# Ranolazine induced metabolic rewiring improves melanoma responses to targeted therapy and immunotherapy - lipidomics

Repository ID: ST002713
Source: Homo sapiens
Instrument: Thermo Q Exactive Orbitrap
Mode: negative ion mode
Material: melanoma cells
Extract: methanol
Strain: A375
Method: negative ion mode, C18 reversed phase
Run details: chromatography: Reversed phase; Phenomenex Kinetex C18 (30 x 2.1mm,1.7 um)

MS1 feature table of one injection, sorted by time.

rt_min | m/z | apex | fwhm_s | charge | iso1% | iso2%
3.74 | 843.8557 | 1.1e5 | 7 | - | - | -
3.76 | 634.6604 | 6.0e4 | 7 | - | - | -
3.76 | 138.0551 | 3.5e4 | 6 | - | - | -
3.76 | 156.1022 | 3.4e4 | 5 | - | - | -
3.76 | 844.8593 | 5.9e4 | 7 | - | - | -
3.76 | 153.8679 | 5.3e4 | 5 | - | - | -
3.77 | 1009.7541 | 5.3e4 | 2 | 1 | 84 | -
3.77 | 1035.7715 | 4.6e4 | 3 | - | - | -
3.78 | 915.9140 | 4.4e4 | 5 | - | - | -
3.78 | 161.9130 | 3.0e4 | 2 | - | - | -
3.79 | 661.6885 | 1.3e5 | 7 | 1 | 47 | -
3.79 | 988.7266 | 8.7e4 | 3 | - | - | -
3.79 | 985.7532 | 7.1e4 | 3 | 1 | 69 | -
3.79 | 961.7076 | 5.0e4 | 3 | 1 | 76 | -
3.79 | 715.6114 | 5.0e4 | 8 | - | - | -
3.79 | 519.2820 | 3.8e4 | 6 | - | - | -
3.79 | 1011.7684 | 1.3e5 | 4 | 1 | 62 | -
3.79 | 1014.7415 | 8.6e4 | 3 | - | - | -
3.79 | 987.7213 | 6.7e4 | 4 | - | - | -
3.79 | 1040.7571 | 5.6e4 | 2 | - | - | -
3.80 | 675.7040 | 1.2e5 | 7 | 1 | 55 | -
3.80 | 1037.7844 | 9.1e4 | 4 | 1 | 65 | -
3.80 | 937.7075 | 6.2e4 | 4 | - | - | -
3.80 | 938.7117 | 6.0e4 | 3 | - | - | -
3.80 | 1013.7340 | 5.2e4 | 3 | - | - | -
3.80 | 563.5784 | 3.6e4 | 2 | - | - | -
3.81 | 987.7681 | 1.2e5 | 4 | 1 | 73 | -
3.81 | 885.9032 | 1.0e5 | 6 | 1 | 62 | -
3.81 | 785.6717 | 9.7e4 | 24 | - | - | -
3.81 | 961.7523 | 5.9e4 | 3 | - | - | -
3.81 | 990.7415 | 1.3e5 | 5 | - | - | -
3.81 | 989.7349 | 1.2e5 | 5 | - | - | -
3.81 | 963.7217 | 1.1e5 | 3 | 1 | 83 | -
3.81 | 821.5680 | 1.1e5 | 26 | - | - | -
3.81 | 1015.7482 | 8.1e4 | 6 | - | - | -
3.81 | 1041.7605 | 4.1e4 | 2 | - | - | -
3.81 | 383.1722 | 3.6e4 | 8 | - | - | -
3.81 | 207.1389 | 3.1e4 | 7 | - | - | -
3.81 | 529.2656 | 3.0e4 | 4 | - | - | -
3.82 | 283.1670 | 1.8e5 | 51 | - | - | -
3.82 | 148.0759 | 1.3e5 | 62 | - | - | -
3.82 | 137.0711 | 1.1e5 | 50 | - | - | -
3.82 | 150.0665 | 7.7e4 | 44 | - | - | -
3.82 | 913.7087 | 6.9e4 | 5 | 1 | 78 | -
3.82 | 170.0817 | 5.9e4 | 34 | - | - | -
3.82 | 163.0870 | 5.8e4 | 33 | - | - | -
3.82 | 182.0818 | 5.7e4 | 35 | - | - | -
3.82 | 164.0823 | 5.3e4 | 36 | - | - | -
3.82 | 222.1249 | 4.3e4 | 14 | - | - | -
3.82 | 141.0661 | 4.2e4 | 11 | - | - | -
3.82 | 255.1355 | 4.1e4 | 10 | - | - | -
3.82 | 164.0711 | 3.5e4 | 2 | - | - | -
3.82 | 153.0662 | 3.5e4 | 8 | - | - | -
3.82 | 194.1184 | 3.4e4 | 8 | - | - | -
3.82 | 214.1528 | 3.3e4 | 3 | - | - | -
3.83 | 1013.7836 | 1.2e5 | 5 | 1 | 75 | -
3.83 | 1039.7993 | 1.2e5 | 4 | 1 | 61 | -
3.83 | 1016.7567 | 1.2e5 | 4 | - | - | -
3.83 | 1042.7711 | 7.5e4 | 3 | 1 | 70 | -
3.83 | 209.1294 | 6.8e4 | 41 | - | - | -
3.83 | 515.2870 | 4.2e4 | 8 | - | - | -
3.83 | 193.0979 | 4.2e4 | 10 | - | - | -
3.84 | 966.7420 | 1.6e5 | 4 | - | - | -
3.84 | 963.7684 | 1.3e5 | 4 | 1 | 57 | -
3.84 | 939.7227 | 1.3e5 | 5 | 1 | 89 | -
3.85 | 989.7836 | 1.7e5 | 4 | 1 | 69 | -
3.85 | 992.7567 | 1.5e5 | 4 | 1 | 78 | -
3.85 | 965.7355 | 1.4e5 | 5 | - | - | -
3.85 | 991.7478 | 1.3e5 | 5 | - | - | -
3.85 | 703.7352 | 1.2e5 | 6 | 1 | 60 | -
3.85 | 717.7513 | 1.1e5 | 6 | 1 | 56 | -
3.85 | 1017.7631 | 1.0e5 | 6 | - | - | -
3.85 | 283.1194 | 8.8e4 | 74 | - | - | -
3.85 | 795.5513 | 6.2e4 | 24 | - | - | -
3.85 | 253.1813 | 5.4e4 | 61 | - | - | -
3.85 | 325.2021 | 4.9e4 | 59 | - | - | -
3.85 | 505.2667 | 4.7e4 | 62 | - | - | -
3.85 | 533.2979 | 4.7e4 | 53 | - | - | -
3.85 | 127.0503 | 4.3e4 | 34 | - | - | -
3.85 | 957.9619 | 4.0e4 | 4 | - | - | -
3.85 | 507.2822 | 3.9e4 | 6 | - | - | -
3.85 | 207.1138 | 3.9e4 | 12 | - | - | -
3.85 | 144.0658 | 3.9e4 | 10 | - | - | -
3.85 | 231.1352 | 3.8e4 | 8 | - | - | -
3.85 | 1015.7987 | 1.6e5 | 4 | 1 | 57 | -
3.85 | 1018.7726 | 1.1e5 | 4 | 1 | 75 | -
3.85 | 915.7233 | 1.1e5 | 3 | 1 | 66 | -
3.85 | 343.1769 | 1.0e5 | 110 | - | - | -
3.85 | 927.9502 | 8.5e4 | 6 | 1 | 67 | -
3.85 | 939.7688 | 7.9e4 | 2 | 1 | 53 | -
3.85 | 1044.7877 | 7.6e4 | 3 | 1 | 68 | -
3.85 | 786.6743 | 6.5e4 | 20 | - | - | -
3.85 | 489.2712 | 6.4e4 | 68 | - | - | -
3.85 | 211.0975 | 5.7e4 | 62 | - | - | -
3.85 | 453.2352 | 4.7e4 | 22 | - | - | -
3.85 | 847.5838 | 4.6e4 | 12 | - | - | -
3.85 | 1067.8308 | 4.5e4 | 2 | - | - | -
3.85 | 441.2137 | 4.5e4 | 56 | - | - | -
3.85 | 517.3027 | 4.5e4 | 52 | - | - | -
3.85 | 526.2529 | 4.4e4 | 53 | - | - | -
